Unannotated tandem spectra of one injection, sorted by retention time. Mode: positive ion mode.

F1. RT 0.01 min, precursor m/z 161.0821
53.9240 323 / 54.0344 732
66.0344 519 / 68.0501 3884
69.0456 598 / 79.0298 1306
80.8828 362 / 92.0498 719
93.0452 5820 / 95.0608 1680
96.0447 2734 / 105.0453 546
108.0558 527 / 111.0559 1525
119.0605 2578 / 120.0558 6825
121.0636 3066 / 134.0715 2795
136.0510 370 / 161.0822 9999

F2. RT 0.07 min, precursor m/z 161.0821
68.0501 3618 / 69.0455 579
79.0296 623 / 92.0501 630
93.0452 6015 / 95.0607 2553
96.0447 3213 / 107.0608 784
111.0560 458 / 119.0606 2304
120.0557 9032 / 121.0635 3100
134.0709 2064 / 135.9185 517
155.9409 543 / 161.0824 9999

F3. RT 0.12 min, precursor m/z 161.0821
54.0344 552 / 68.0501 4560
79.0296 714 / 90.0344 460
92.0500 654 / 93.0451 6430
95.0607 1691 / 96.0446 2023
111.0558 687 / 119.0605 2093
120.0557 8500 / 121.0634 2069
134.0712 2335 / 144.0554 403
144.9265 469 / 161.0824 9999

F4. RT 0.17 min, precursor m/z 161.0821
54.0346 804 / 66.0343 468
68.0500 2761 / 69.0453 335
79.0296 801 / 80.0498 492
92.0496 573 / 93.0451 5527
95.0607 2337 / 96.0448 1841
104.8616 344 / 107.0603 435
108.0560 589 / 119.0606 2259
120.0559 8529 / 121.0640 2661
134.0712 896 / 161.0822 9999

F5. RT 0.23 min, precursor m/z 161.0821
54.0345 601 / 68.0502 3210
69.0452 415 / 79.0295 669
92.0500 682 / 93.0450 5468
94.0406 308 / 95.0608 699
96.0448 2827 / 108.0558 374
110.0801 297 / 111.0558 457
119.0608 1789 / 120.0558 6327
121.0641 2378 / 134.0714 2610
161.0823 9999

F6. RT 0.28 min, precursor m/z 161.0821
54.0345 881 / 64.9218 807
64.9245 1077 / 64.9276 607
68.0502 3864 / 69.0452 450
78.0349 413 / 79.0296 961
92.0498 546 / 93.0451 7109
95.0608 2311 / 96.0448 2658
107.0606 497 / 108.0560 905
119.0606 1860 / 120.0557 9999
121.0637 2016 / 134.0715 1996
161.0823 9984

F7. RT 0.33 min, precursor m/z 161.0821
54.0344 2261 / 68.0502 3857
79.0299 1108 / 92.0500 2013
93.0452 5571 / 95.0607 1904
96.0447 2983 / 111.0555 902
119.0603 1102 / 120.0557 9755
121.0634 2441 / 134.0714 1153
161.0822 9999

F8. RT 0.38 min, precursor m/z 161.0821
54.0345 1261 / 67.0298 598
68.0501 4135 / 79.0295 829
93.0450 7392 / 95.0609 774
96.0447 2431 / 108.0558 700
111.0556 886 / 119.0607 2210
120.0558 9223 / 121.0638 2226
134.0715 2544 / 146.0589 682
161.0822 9999

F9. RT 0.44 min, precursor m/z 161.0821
54.0345 645 / 68.0500 3962
72.0434 513 / 79.0296 768
93.0452 5883 / 95.0610 1977
96.0450 2331 / 111.0556 1027
119.0607 1957 / 120.0558 7114
121.0635 2556 / 134.0717 1748
161.0823 9999

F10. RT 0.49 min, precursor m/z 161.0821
54.0344 990 / 68.0500 4099
79.0298 790 / 92.0497 593
93.0453 7446 / 94.0482 570
95.0608 1202 / 96.0448 2812
119.0606 2293 / 120.0558 7563
121.0638 4160 / 134.0714 2357
161.0822 9999

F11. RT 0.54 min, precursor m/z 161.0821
54.0345 550 / 67.0297 665
68.0501 3300 / 69.0450 515
79.0293 424 / 84.0442 425
93.0451 6533 / 95.0609 1711
96.0446 933 / 111.0554 505
119.0606 1794 / 120.0557 7992
121.0637 859 / 134.0713 898
161.0821 9999

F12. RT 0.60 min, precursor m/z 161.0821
54.0345 932 / 67.0295 578
68.0501 3669 / 69.0451 603
79.0296 441 / 92.0499 969
93.0452 6044 / 95.0607 1910
96.0447 1827 / 107.0598 547
111.0558 639 / 113.8436 422
119.0606 2693 / 120.0557 6923
121.0635 2541 / 134.0715 1759
161.0822 9999

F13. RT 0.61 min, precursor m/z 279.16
89.8890 620 / 149.0233 9999
196.2015 578

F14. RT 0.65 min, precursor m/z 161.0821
54.0344 1777 / 67.0296 397
68.0500 4272 / 69.0452 807
79.0295 586 / 92.0499 883
93.0451 6982 / 94.0534 343
95.0610 2832 / 95.0659 385
96.0450 2585 / 111.0554 680
119.0605 1789 / 120.0558 9550
121.0638 2683 / 134.0711 2268
161.0822 9999

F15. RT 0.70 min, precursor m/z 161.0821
50.0471 340 / 54.0345 681
56.0879 362 / 61.0058 348
68.0501 3130 / 69.0451 495
92.0499 809 / 93.0451 5004
95.0607 1546 / 96.0447 2407
105.0441 330 / 105.0696 396
111.0559 413 / 119.0607 1463
120.0557 7602 / 121.0639 2519
134.0713 2135 / 150.1903 398
161.0821 9999

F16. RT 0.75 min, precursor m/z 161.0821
54.0344 1593 / 67.0296 543
68.0502 3100 / 79.0295 662
92.0500 498 / 93.0451 5546
95.0608 2398 / 96.0447 2307
111.0558 597 / 119.0606 859
120.0557 8412 / 121.0636 2612
134.0712 1979 / 161.0821 9999

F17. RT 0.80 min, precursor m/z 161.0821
54.0344 972 / 67.0295 998
68.0500 3835 / 69.0454 698
71.9090 470 / 79.0297 1041
93.0450 6572 / 95.0608 958
96.0448 2396 / 119.0609 1195
120.0557 7455 / 121.0636 2695
134.0710 2197 / 161.0822 9999

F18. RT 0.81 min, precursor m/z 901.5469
69.0695 371 / 471.2157 282
473.1915 423 / 499.2109 2490
500.2091 472 / 501.2357 398
517.2215 2309 / 518.2264 680
527.2058 547 / 529.2217 2365
530.2249 566 / 535.2337 497
545.2164 9999 / 546.2196 2422
555.2006 760 / 562.2172 315
563.2255 480 / 573.2110 2802
574.2140 650 / 577.2419 288
605.2371 1346 / 606.2391 318

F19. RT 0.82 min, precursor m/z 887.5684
69.0702 156 / 475.2118 939
476.2191 755 / 477.2272 415
507.2393 197 / 508.2439 223
520.2423 160 / 521.2497 424
535.2343 469 / 536.2402 206
547.2354 208 / 548.2438 215
549.2497 9999 / 550.2531 2553
577.2430 314 / 579.2608 861
580.2688 806 / 581.2758 342
593.2383 246 / 608.2629 1860
609.2703 9540 / 610.2740 2208

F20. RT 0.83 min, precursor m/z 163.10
54.0345 468 / 55.9350 116
71.9298 146 / 71.9408 235
72.9377 2654 / 81.0452 371
84.9601 998 / 89.9402 158
90.9481 942 / 99.9483 203
102.9706 116 / 111.9685 132
112.9669 510 / 113.9638 9999
115.9430 191 / 122.0714 377
131.9742 2600 / 133.9535 225
136.0869 155 / 163.0977 391

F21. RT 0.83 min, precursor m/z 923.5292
95.0858 123 / 126.1024 187
523.2068 360 / 524.2162 130
525.2235 185 / 528.2114 127
551.2050 9999 / 552.2083 2290
567.2008 135 / 569.2142 804
572.1972 133 / 583.2300 124
585.2079 480 / 586.2129 510
595.1945 2013 / 596.1968 418
601.2421 620 / 613.2018 118
627.2167 525 / 628.2224 126
645.2275 771 / 646.2324 305

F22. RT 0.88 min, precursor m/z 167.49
61.0113 2474 / 62.0192 728
62.9906 1443 / 71.9299 1111
72.9376 762 / 78.0139 2671
79.0217 5532 / 89.9403 657
90.9481 1647 / 102.9482 428
114.9864 839 / 115.9841 637
116.9094 1593 / 117.9596 514
123.9915 567 / 124.9897 628
134.9198 9999 / 134.9561 947
143.9671 562 / 150.9510 1837
152.9303 3630 / 157.0109 2766

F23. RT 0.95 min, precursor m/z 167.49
61.0113 2624 / 62.0192 470
62.9906 1092 / 71.9299 1246
72.9376 901 / 78.0139 2192
79.0217 4611 / 84.0812 410
89.9404 614 / 90.9481 1567
102.9480 407 / 115.9843 411
116.9093 1673 / 126.1027 9999
134.9198 9691 / 134.9557 584
139.0000 456 / 141.0162 629
143.9669 834 / 150.9511 1449
152.9303 3322 / 157.0109 4555

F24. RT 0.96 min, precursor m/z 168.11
61.0113 2221 / 62.9906 834
71.9299 1125 / 72.9376 944
78.0139 1461 / 79.0218 3899
84.0811 394 / 89.9402 595
90.9481 1571 / 107.9509 352
114.9863 328 / 116.9095 1625
126.1027 8793 / 127.1065 435
134.9198 9999 / 134.9560 547
141.0546 338 / 149.9442 357
150.9511 1526 / 152.9303 3283
157.0108 337 / 168.1132 3513

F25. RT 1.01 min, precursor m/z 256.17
61.0114 622 / 72.9375 295
89.9404 449 / 90.9481 434
107.9506 191 / 118.9250 163
118.9427 211 / 133.9591 493
134.9561 9999 / 142.0977 253
150.1025 2517 / 150.9510 9501
151.1054 171 / 152.9666 4392
166.0972 164 / 168.9616 2116
178.9459 5190 / 195.9595 160
196.1446 204 / 196.9565 3933
224.1391 285 / 225.1467 232

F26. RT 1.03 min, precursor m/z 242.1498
62.0190 64 / 65.9656 53
84.9601 316 / 102.0916 152
110.0713 51 / 123.1168 62
124.0870 70 / 142.0975 1012
162.9736 109 / 164.9693 60
166.1339 55 / 170.0925 222
180.9841 112 / 182.1286 57
182.9801 70 / 184.1080 373
202.1079 62 / 210.1235 290
223.1266 56 / 224.1395 760
225.1458 228 / 242.1498 9999

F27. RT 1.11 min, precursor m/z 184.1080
57.0704 200 / 84.0812 7660
85.0844 285 / 99.0807 201
108.0687 237 / 109.0762 513
110.0603 669 / 110.0713 539
113.9638 282 / 123.0913 373
125.0711 267 / 135.0554 852
142.0860 574 / 152.0818 9955
153.0860 566 / 155.9746 102
156.9753 262 / 160.9169 311
160.9512 107 / 167.0813 128
184.1080 9999

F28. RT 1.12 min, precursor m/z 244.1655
62.0606 168 / 82.0655 186
102.0916 1046 / 109.0762 604
114.0915 202 / 123.1168 358
138.1027 142 / 142.0973 406
154.0974 1302 / 157.0107 131
166.9955 392 / 168.1130 404
183.9688 187 / 185.0056 423
185.9648 270 / 186.1232 385
194.1288 163 / 208.1447 131
212.1388 334 / 226.1549 1675
227.1592 240 / 244.1654 9999

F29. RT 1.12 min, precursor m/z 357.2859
61.0113 364 / 83.9013 163
96.0811 1411 / 113.1074 389
114.0915 9135 / 115.0950 200
131.1179 3376 / 196.9982 185
209.1649 2401 / 226.1908 933
227.1751 9999 / 228.1787 676
244.1780 315 / 244.2018 6635
245.2037 659 / 267.8571 197
268.8875 261 / 322.2497 1382
339.2747 1282 / 340.2582 2922
341.2627 631 / 357.2861 5512

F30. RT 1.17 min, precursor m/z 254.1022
85.0289 1261 / 132.9610 487
138.0550 356 / 138.0663 283
148.9554 513 / 150.9714 281
162.0548 307 / 170.0812 782
176.0707 394 / 176.9507 323
192.9620 107 / 194.9611 224
195.0529 262 / 204.0653 722
222.1238 106 / 236.0915 9999
237.0952 1199

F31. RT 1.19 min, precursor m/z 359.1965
102.0916 1280 / 111.0807 4541
124.0759 3008 / 126.0914 1991
144.0808 9999 / 158.0965 2478
170.0963 1473 / 182.0964 8627
208.1127 1827 / 220.1119 1597
236.1071 1957 / 236.1440 2561
246.1276 8363 / 247.1319 1517
251.1172 2096 / 264.1381 5356
282.1483 1517 / 308.1647 1346
323.1751 2756 / 325.1904 1231
341.1863 1896 / 359.1969 1997

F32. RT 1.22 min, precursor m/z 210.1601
84.0561 97 / 84.0811 67
112.0760 167 / 126.1027 1218
127.1066 126 / 154.0975 249
166.1340 206 / 192.1495 91
210.1601 9999

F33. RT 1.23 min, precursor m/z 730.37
65.0269 643 / 134.0711 1784
150.1027 867 / 190.1339 9833
191.1376 1655 / 192.1494 1390
208.1449 851 / 262.0633 1434
264.0431 3786 / 265.0449 607
280.0733 1881 / 297.0775 1082
315.0870 751 / 322.0957 549
385.1414 788 / 399.1579 517
425.1764 1003 / 486.2045 1926
487.2049 991 / 504.2141 9999
505.2176 4760 / 506.2193 739

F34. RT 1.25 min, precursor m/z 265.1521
61.0113 260 / 62.0188 177
65.0765 709 / 79.0218 427
82.0554 102 / 102.0129 125
102.0196 116 / 142.9504 1261
163.9018 107 / 185.0329 568
186.9408 182 / 204.9656 257
227.7588 108 / 248.1400 149
258.3054 115 / 265.1524 9999

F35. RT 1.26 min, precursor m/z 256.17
61.0113 606 / 72.9376 186
89.9404 528 / 90.9482 403
107.9506 199 / 118.9247 143
133.9590 602 / 134.9563 9999
150.9511 8996 / 152.9668 4707
164.1186 228 / 168.9617 2517
177.9490 173 / 178.1339 1445
178.9460 5576 / 179.1356 119
195.9605 142 / 196.9565 4096
206.1286 544 / 224.1394 623
238.1550 5694 / 239.1576 706

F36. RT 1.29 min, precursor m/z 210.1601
84.0560 100 / 84.0812 67
112.0759 162 / 126.1027 1268
127.1064 140 / 152.0816 55
154.0974 267 / 166.1338 191
192.1495 70 / 210.1600 9999

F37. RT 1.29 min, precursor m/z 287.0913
114.0916 412 / 123.0441 158
138.0312 218 / 147.0440 1064
153.0546 9999 / 154.0580 662
162.0311 140 / 177.0546 1120
178.0611 186 / 227.0702 342
255.0651 565 / 272.0665 174
287.0914 223

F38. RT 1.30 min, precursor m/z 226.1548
72.0813 100 / 84.0812 66
85.0652 85 / 124.0868 78
142.0975 1636 / 143.1012 114
168.1131 220 / 170.0923 237
182.1283 144 / 194.1287 293
208.1443 156 / 209.1522 140
226.1550 9999

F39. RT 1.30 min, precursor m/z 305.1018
61.0112 262 / 123.0442 4904
124.0476 370 / 135.0441 698
139.0392 101 / 147.0439 471
153.0546 9999 / 154.0583 419
163.0387 507 / 181.0501 240
195.0652 127 / 228.9288 327
230.9075 106 / 246.9397 340

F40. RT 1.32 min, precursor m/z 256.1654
57.0454 1018 / 124.0868 410
134.9561 655 / 149.0950 716
150.1025 1533 / 164.0818 759
164.1182 540 / 165.0897 590
166.0975 2605 / 167.1053 1012
179.1421 422 / 184.1080 1896
192.1131 1017 / 198.1234 1925
207.1367 910 / 210.1237 4582
211.1273 419 / 224.1390 1168
225.1471 8041 / 226.1505 1111
238.1550 1306 / 256.1654 9999

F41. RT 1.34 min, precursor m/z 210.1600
84.0562 86 / 84.0812 122
110.0716 141 / 112.0760 147
126.1027 1232 / 127.1062 124
150.1029 78 / 154.0975 269
166.1337 207 / 192.1502 59
210.1600 9999

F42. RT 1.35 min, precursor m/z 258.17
134.9565 243 / 150.9512 282
154.0973 257 / 155.1014 376
165.1232 254 / 166.1336 546
167.1376 1059 / 184.1081 3095
185.1117 5201 / 186.1133 1008
197.1159 254 / 198.1197 722
199.1253 241 / 210.1237 2420
211.1271 9999 / 212.1292 1863
224.1395 320 / 225.1442 2534
226.1505 8216 / 227.1529 1910
239.1579 262 / 258.1708 3894

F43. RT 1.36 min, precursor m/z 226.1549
64.0148 71 / 84.0812 93
100.1125 773 / 110.0715 74
124.0871 86 / 142.0975 1753
143.1012 110 / 150.1025 61
166.0080 108 / 166.1338 87
167.0044 93 / 168.1129 206
170.0926 152 / 182.1289 83
184.1082 100 / 194.1289 325
208.1444 239 / 209.1492 159
210.1238 330 / 211.1270 83
226.1550 9999

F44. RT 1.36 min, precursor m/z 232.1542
55.0549 590 / 69.0703 425
73.0653 103 / 83.0496 119
96.0811 640 / 97.0649 127
101.0600 540 / 114.0916 9999
115.0756 416 / 115.0951 576
132.1019 2052 / 214.1436 2724
215.1470 345

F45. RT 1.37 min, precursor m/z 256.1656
57.0453 222 / 124.0866 211
134.9563 220 / 149.0948 118
150.1028 287 / 154.0973 316
164.1185 122 / 165.1263 125
166.0977 480 / 166.1339 962
184.1080 4558 / 185.1116 235
197.1157 537 / 198.1235 298
207.1362 94 / 210.1236 7216
211.1261 705 / 224.1394 1437
225.1471 7001 / 226.1510 676
238.1545 271 / 256.1655 9999

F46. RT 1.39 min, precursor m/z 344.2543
55.0549 219 / 69.0704 215
85.0653 237 / 89.0602 1324
96.0812 507 / 114.0916 9999
115.0948 502 / 131.1179 1971
133.0859 451 / 150.1028 111
195.1492 188 / 214.1435 323
227.1753 3423 / 228.1596 1234
228.1791 291 / 244.2019 1300
272.1606 478 / 298.1755 421
313.2002 299 / 326.2438 1252
327.2248 978 / 328.2322 108

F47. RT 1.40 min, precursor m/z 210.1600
58.0657 53 / 84.0561 101
84.0812 204 / 109.0764 63
110.0716 60 / 126.1027 1463
127.1065 135 / 154.0974 201
166.1338 1123 / 192.1496 58
194.1289 409 / 210.1600 9999

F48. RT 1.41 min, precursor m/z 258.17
124.0875 160 / 134.9565 204
137.0598 292 / 150.9511 155
154.0973 261 / 155.1016 288
165.1234 248 / 166.1327 397
167.1373 794 / 184.1081 2811
185.1117 5421 / 186.1132 844
197.1156 204 / 198.1192 743
210.1236 2410 / 211.1271 9999
212.1291 1892 / 224.1395 261
225.1438 2594 / 226.1505 7072
227.1527 1487 / 258.1707 3172

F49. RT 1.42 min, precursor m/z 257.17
110.0713 136 / 124.0870 164
134.9563 341 / 150.9510 236
153.0902 150 / 154.0975 457
158.1052 131 / 164.1185 206
165.1261 263 / 166.1339 1078
167.1379 141 / 178.9461 153
184.1081 6993 / 185.1117 1038
197.1159 815 / 198.1200 198
210.1238 9999 / 211.1271 1951
224.1393 1622 / 225.1471 6953
226.1507 1631 / 257.1687 2742

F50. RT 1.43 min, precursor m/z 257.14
110.0711 117 / 124.0867 151
134.9559 686 / 137.0596 154
150.9508 423 / 154.0971 470
158.1049 154 / 164.1186 127
165.1260 171 / 166.1337 1056
167.1374 113 / 178.9459 304
184.1080 6612 / 185.1119 949
197.1158 960 / 198.1198 139
210.1236 9999 / 211.1271 1885
224.1389 1740 / 225.1471 7200
226.1510 1879 / 238.1559 109

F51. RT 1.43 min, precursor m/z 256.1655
134.9561 374 / 154.0980 318
165.1262 192 / 166.0980 89
166.1340 831 / 178.9455 163
184.1080 5327 / 185.1121 343
197.1159 668 / 210.1237 8378
211.1271 643 / 224.1391 1299
225.1471 6718 / 226.1510 646
238.1555 156 / 256.1655 9999

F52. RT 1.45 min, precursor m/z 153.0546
65.0392 301 / 67.0548 319
68.9433 383 / 70.9422 355
71.9298 607 / 72.9378 383
79.0218 299 / 93.0339 940
93.0702 306 / 95.0131 473
107.0859 307 / 109.9589 321
110.0365 3115 / 111.0446 1731
111.9688 685 / 123.0083 518
125.0598 9999 / 126.0631 665
130.9662 718 / 139.0389 3242
148.9772 1088 / 153.0546 4738

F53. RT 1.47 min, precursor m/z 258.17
58.0661 137 / 124.0872 148
154.0976 274 / 155.1016 369
165.1234 199 / 166.1335 452
167.1375 800 / 184.1080 3191
185.1117 6209 / 186.1133 1045
197.1162 292 / 198.1194 849
199.1216 136 / 210.1237 2324
211.1270 9999 / 212.1290 1856
224.1399 234 / 225.1441 2438
226.1504 7176 / 227.1528 1599
234.9890 201 / 258.1707 3262

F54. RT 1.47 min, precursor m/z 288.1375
84.0813 445 / 85.0651 58
109.0765 63 / 125.0950 54
126.1026 85 / 150.1271 63
168.1130 422 / 187.0538 58
194.1288 421 / 196.1451 52
204.0801 2502 / 205.0822 79
209.1524 189 / 232.0752 156
244.1121 608 / 270.1269 169
288.1376 9999

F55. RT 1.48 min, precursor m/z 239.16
83.0494 283 / 110.0714 229
124.0869 208 / 125.0953 117
156.1131 447 / 164.1178 156
166.0975 1964 / 167.1013 350
172.1075 128 / 179.1052 269
192.1131 9999 / 193.1166 2539
194.1180 114 / 206.1287 1066
207.1363 2817 / 208.1401 862
239.1581 2612

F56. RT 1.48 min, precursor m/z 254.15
110.0603 239 / 113.0710 348
152.1178 213 / 179.1053 893
180.1132 3432 / 181.1172 104
194.1285 764 / 196.1083 227
210.1234 105 / 219.1136 138
222.1237 9999 / 223.1272 1070
236.1394 1094 / 254.1495 252

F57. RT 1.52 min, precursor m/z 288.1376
84.0812 453 / 85.0652 68
125.0945 68 / 126.1024 140
168.1129 500 / 187.0535 91
194.1285 539 / 204.0801 2531
205.0828 170 / 208.1444 90
209.1522 328 / 232.0750 155
244.1112 597 / 270.1274 155
288.1374 9999

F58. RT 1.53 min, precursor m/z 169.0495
61.0113 510 / 65.0392 254
79.0218 467 / 81.0341 570
84.0560 242 / 90.9482 299
93.0339 568 / 109.0287 2851
111.0076 210 / 111.0443 1089
116.9092 173 / 125.0602 430
126.0313 1584 / 134.9198 854
141.0546 9999 / 142.0579 510
150.9511 201 / 151.0391 212
152.9305 394 / 154.0257 334
155.0336 461 / 169.0495 3615

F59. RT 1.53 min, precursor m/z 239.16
69.0702 223 / 83.0496 371
89.0599 175 / 110.0715 205
124.0867 205 / 125.0948 167
150.1024 181 / 156.1134 386
158.1539 205 / 164.1182 101
166.0975 2076 / 167.1010 426
172.0714 162 / 172.1079 219
176.1184 469 / 179.1051 259
192.1130 9999 / 193.1165 2549
206.1284 1142 / 207.1364 2788
208.1435 2446 / 239.1581 2230

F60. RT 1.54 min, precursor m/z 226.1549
57.0454 1071 / 58.0657 259
72.0574 116 / 110.0841 107
124.0870 555 / 142.0974 635
143.0809 179 / 152.1182 280
154.0973 595 / 166.0077 185
166.1338 336 / 167.0036 180
167.1417 486 / 168.1133 92
168.1255 171 / 180.1131 2756
181.1165 194 / 194.1287 1101
195.1366 5620 / 196.1400 570
208.1453 247 / 226.1549 9999

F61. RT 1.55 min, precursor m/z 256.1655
134.9561 898 / 150.9509 679
152.9664 383 / 154.0971 301
164.1182 161 / 165.1256 173
166.0972 240 / 166.1340 777
178.9460 520 / 184.1080 4951
185.1115 324 / 195.1328 205
196.9562 321 / 197.1157 589
206.1284 176 / 210.1236 7236
211.1272 677 / 224.1390 1306
225.1470 6161 / 226.1508 606
238.1545 614 / 256.1654 9999

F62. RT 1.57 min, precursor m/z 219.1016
61.0112 713 / 129.0702 1409
131.0855 2239 / 134.9561 1316
141.0696 1806 / 150.9509 1256
152.9665 653 / 157.0106 1265
157.0647 1878 / 158.0721 607
159.0068 1193 / 159.0804 2510
169.0647 1255 / 174.0675 4812
175.0746 1210 / 186.0674 1189
189.0909 9999 / 190.0948 1051
192.9619 3166 / 201.0910 3657
202.0942 553 / 219.1014 4321

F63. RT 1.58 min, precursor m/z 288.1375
64.0971 81 / 84.0812 395
107.0493 140 / 108.0684 55
126.1025 172 / 149.0231 161
153.0182 110 / 163.0751 115
167.0705 232 / 168.1128 469
187.0536 120 / 194.1286 475
198.1240 57 / 204.0801 2734
205.0827 160 / 208.1447 129
209.1526 288 / 215.0710 217
232.0751 152 / 243.0647 139
244.1117 585 / 288.1374 9999

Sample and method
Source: Euphorbiaceae
Instrument: Q-Exactive Plus
Preparation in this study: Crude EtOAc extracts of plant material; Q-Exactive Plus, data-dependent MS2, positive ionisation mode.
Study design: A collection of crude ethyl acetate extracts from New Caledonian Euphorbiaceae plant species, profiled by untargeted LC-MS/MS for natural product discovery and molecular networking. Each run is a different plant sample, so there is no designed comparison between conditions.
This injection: extract: ethyl acetate; method: Q-Exactive Plus, ddMS2, positive mode; material: plant crude extract; setting: New Caledonia
Data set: New Caledonian Euphorbiaceae part1
Repository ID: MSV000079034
